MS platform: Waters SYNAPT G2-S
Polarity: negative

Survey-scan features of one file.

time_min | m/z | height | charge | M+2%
16.52 | 310.171 | 1.3e3 | - | -
16.52 | 204.976 | 1.2e3 | - | -
16.52 | 794.702 | 8.5e2 | - | -
16.52 | 310.924 | 6.7e2 | - | -
16.52 | 291.159 | 5.9e2 | - | -
16.52 | 179.079 | 5.2e2 | - | -
16.52 | 431.171 | 5.1e2 | - | -
16.52 | 409.297 | 4.6e2 | - | -
16.52 | 377.263 | 4.1e2 | - | -
16.52 | 922.638 | 4.1e2 | - | -
16.52 | 84.951 | 3.8e2 | - | -
16.52 | 979.593 | 3.8e2 | - | -
16.52 | 295.153 | 3.4e2 | - | -
16.52 | 397.319 | 3.3e2 | - | -
16.52 | 356.906 | 3.3e2 | - | -
16.52 | 251.132 | 3.3e2 | - | -
16.52 | 247.173 | 3.0e2 | - | -
16.52 | 165.029 | 3.0e2 | - | -
16.57 | 221.159 | 1.6e3 | 1 | -
16.57 | 271.228 | 1.4e3 | - | -
16.57 | 236.912 | 1.3e3 | - | -
16.57 | 806.700 | 1.2e3 | - | -
16.57 | 966.789 | 1.0e3 | - | -
16.57 | 93.046 | 5.9e2 | - | -
16.57 | 269.213 | 5.9e2 | - | -
16.57 | 429.136 | 5.7e2 | - | -
16.57 | 920.756 | 5.5e2 | 1 | -
16.57 | 315.178 | 5.5e2 | - | -
16.57 | 285.243 | 4.8e2 | - | -
16.57 | 511.121 | 3.9e2 | - | -
16.57 | 267.197 | 3.9e2 | - | -
16.57 | 831.593 | 3.8e2 | 1 | -
16.57 | 311.147 | 3.4e2 | - | -
16.57 | 865.523 | 3.3e2 | - | -
16.57 | 208.992 | 3.0e2 | - | -
16.63 | 294.948 | 4.5e3 | - | -
16.63 | 159.986 | 1.1e3 | - | -
16.63 | 948.780 | 8.3e2 | - | -
16.63 | 361.156 | 6.9e2 | - | -
16.63 | 220.151 | 6.8e2 | - | -
